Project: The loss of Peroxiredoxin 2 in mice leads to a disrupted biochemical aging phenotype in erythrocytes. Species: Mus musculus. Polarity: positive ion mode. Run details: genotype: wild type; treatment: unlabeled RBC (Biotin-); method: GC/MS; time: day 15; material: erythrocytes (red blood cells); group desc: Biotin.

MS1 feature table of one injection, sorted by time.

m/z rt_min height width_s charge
268.1 16.33 6.8e4 4 -
96.8 16.33 7.9e4 2 -
163.0 16.33 7.7e4 2 -
146.0 16.34 7.8e4 4 -
81.3 16.34 6.4e4 1 -
119.0 16.35 8.0e4 5 -
431.3 16.35 6.0e4 2 -
96.2 16.35 1.4e5 2 -
429.0 16.35 8.3e4 2 -
78.0 16.35 8.2e4 1 -
55.1 16.36 7.5e4 1 -
253.0 16.36 6.4e4 1 -
195.2 16.36 6.6e4 1 -
340.2 16.37 1.2e5 5 -
206.1 16.37 2.6e5 4 -
190.2 16.37 7.7e4 1 -
163.3 16.37 5.9e4 3 -
429.2 16.38 1.5e5 10 -
343.0 16.38 1.4e5 2 -
129.1 16.38 2.2e5 2 1
310.2 16.38 9.5e4 2 -
279.4 16.38 8.1e4 1 -
401.2 16.38 7.2e4 2 -
95.0 16.38 6.5e4 3 -
131.1 16.38 6.9e4 4 -
77.1 16.38 6.0e4 9 -
55.2 16.38 5.9e4 2 -
266.2 16.39 7.3e4 4 -
179.1 16.39 6.3e4 4 -
57.1 16.39 9.5e4 2 -
328.0 16.39 7.7e4 1 -
313.3 16.39 7.0e4 2 -
148.1 16.40 1.2e5 2 -
329.0 16.40 7.8e4 2 1
119.2 16.40 6.3e4 1 -
354.7 16.41 9.9e4 4 -
220.9 16.41 8.3e4 2 -
102.1 16.41 5.8e4 1 -
204.7 16.42 1.2e5 4 -
430.2 16.42 9.0e4 4 -
149.1 16.43 9.4e4 6 -
177.3 16.43 8.4e4 2 -
309.2 16.43 8.2e4 1 1
145.7 16.43 6.4e4 1 -
401.2 16.43 9.3e4 1 -
415.2 16.43 9.0e4 8 -
117.0 16.43 7.5e4 3 -
253.0 16.43 6.8e4 3 -
220.5 16.43 6.3e4 2 -
132.5 16.44 1.0e5 3 -
279.5 16.44 5.9e4 2 -
343.0 16.44 1.2e5 2 -
267.1 16.45 1.9e5 6 -
265.0 16.45 1.5e5 3 -
340.4 16.45 1.6e5 1 -
280.2 16.45 1.1e5 2 -
135.0 16.45 9.1e4 6 -
280.6 16.45 2.3e5 1 -
328.1 16.45 7.8e4 2 -
324.6 16.45 7.5e4 1 -
439.2 16.45 6.8e4 1 1
284.3 16.46 7.1e4 2 -
96.7 16.46 7.9e4 6 -
203.9 16.46 7.5e4 1 -
223.1 16.46 5.8e4 2 -
194.1 16.47 7.7e4 2 -
210.1 16.47 6.5e4 2 -
134.9 16.47 6.2e4 2 -
195.1 16.47 6.0e4 1 -
95.2 16.47 7.1e4 3 -
205.4 16.48 1.4e5 12 -
249.2 16.48 6.9e4 4 -
313.0 16.49 6.6e4 1 -
204.6 16.50 8.6e4 3 -
59.1 16.50 8.2e4 3 -
149.1 16.50 1.2e5 1 -
67.1 16.50 6.2e4 1 -
131.1 16.52 8.5e4 6 -
176.9 16.52 1.1e5 3 -
210.1 16.52 1.1e5 1 -
326.4 16.52 7.4e4 2 -
269.3 16.52 5.8e4 3 -
206.0 16.52 2.3e5 7 -
95.0 16.52 7.0e4 1 -
211.1 16.52 5.7e4 2 -
279.0 16.53 5.9e4 2 -
197.1 16.53 8.8e4 2 -
339.5 16.53 6.6e4 2 -
280.2 16.54 1.5e5 4 -
190.3 16.54 7.1e4 5 -
431.2 16.54 5.8e4 4 -
72.3 16.54 1.7e5 1 -
268.0 16.54 8.8e4 2 -
177.2 16.55 9.6e4 2 -
279.4 16.55 7.1e4 2 -
431.4 16.55 6.8e4 3 -
430.2 16.55 1.0e5 2 -
266.2 16.55 7.9e4 4 -
162.9 16.55 7.9e4 2 -
132.2 16.55 7.8e4 1 -
87.2 16.55 6.7e4 2 -
239.1 16.55 6.1e4 1 -
96.8 16.56 7.1e4 6 -
253.1 16.56 6.7e4 2 -
249.1 16.57 9.4e4 3 -
97.2 16.57 7.4e4 1 -
503.3 16.57 5.8e4 3 1
119.0 16.57 1.1e5 3 -
146.2 16.57 7.9e4 3 -
134.1 16.57 6.9e4 2 -
71.2 16.57 6.0e4 2 -
415.6 16.58 9.0e4 2 -
328.1 16.58 8.9e4 2 -
295.1 16.58 6.1e4 2 -
131.3 16.59 6.2e4 2 -
268.1 16.59 7.6e4 3 -
87.2 16.59 6.4e4 1 -
146.6 16.60 1.7e5 3 -
342.3 16.60 9.6e4 2 -
77.0 16.60 8.1e4 3 -
401.1 16.60 6.2e4 13 -
177.2 16.60 7.9e4 5 -
340.3 16.60 9.7e4 1 -
204.9 16.60 9.1e4 2 -
210.1 16.60 8.7e4 2 -
251.1 16.61 8.9e4 4 -
190.4 16.61 9.0e4 1 -
194.1 16.61 7.0e4 2 -
72.2 16.62 1.3e5 3 -
339.1 16.62 8.2e4 2 -
114.9 16.62 7.8e4 2 -
133.1 16.62 2.3e5 6 -
192.1 16.63 1.2e5 3 -
135.2 16.63 8.6e4 3 -
416.1 16.63 6.5e4 2 1
95.3 16.63 6.4e4 3 -
145.0 16.64 6.1e4 2 -
59.1 16.64 9.0e4 1 -
324.6 16.64 7.2e4 3 -
415.1 16.65 1.0e5 2 -
326.1 16.66 9.2e4 5 -
162.9 16.66 6.5e4 2 -
328.1 16.66 6.0e4 2 -
204.4 16.66 9.3e4 3 -
399.1 16.66 6.9e4 6 -
203.2 16.66 6.2e4 4 -
132.6 16.67 1.6e5 5 -
239.1 16.67 7.1e4 2 -
266.6 16.67 6.7e4 2 -
96.6 16.67 9.3e4 1 -
117.2 16.68 7.7e4 1 -
205.2 16.68 1.6e5 9 -
265.0 16.68 1.1e5 5 -
268.2 16.68 9.5e4 2 -
428.6 16.69 8.4e4 2 -
295.0 16.69 7.0e4 2 -
178.9 16.69 5.9e4 2 -
129.1 16.70 6.2e4 1 -
115.0 16.70 6.3e4 1 -
339.1 16.70 5.8e4 3 -
72.2 16.70 2.0e5 3 -
190.5 16.71 9.6e4 2 -
339.8 16.71 7.6e4 2 -
253.2 16.71 6.6e4 3 -
325.9 16.71 5.9e4 3 -
280.2 16.71 1.2e5 6 -
146.2 16.71 9.5e4 4 -
204.4 16.72 8.2e4 2 -
132.0 16.72 6.0e4 2 -
95.2 16.72 6.6e4 1 -
179.2 16.72 6.3e4 1 -
97.0 16.73 8.3e4 2 -
102.9 16.73 7.6e4 3 -
76.8 16.73 7.0e4 4 -
249.0 16.73 1.3e5 3 -
177.1 16.73 1.1e5 3 -
91.1 16.73 6.2e4 4 -
203.8 16.73 7.0e4 7 -
135.1 16.74 1.1e5 5 -
204.9 16.74 9.4e4 2 -
131.0 16.74 8.6e4 1 -
430.2 16.75 7.0e4 9 -
251.1 16.75 7.8e4 3 -
162.2 16.75 6.0e4 1 -
431.1 16.76 9.8e4 2 1
87.1 16.76 6.9e4 2 -
266.1 16.76 7.5e4 9 -
344.1 16.76 6.1e4 1 -
342.1 16.77 1.9e5 3 -
343.1 16.77 1.5e5 4 -
265.3 16.77 9.6e4 2 -
132.0 16.77 8.4e4 2 -
416.3 16.77 5.9e4 1 -
97.1 16.77 7.4e4 6 -
163.0 16.77 6.0e4 6 -
134.0 16.78 6.6e4 2 -
279.9 16.78 6.2e4 2 -
326.2 16.78 9.7e4 2 -
95.2 16.78 6.2e4 1 -
355.3 16.79 1.8e5 2 -
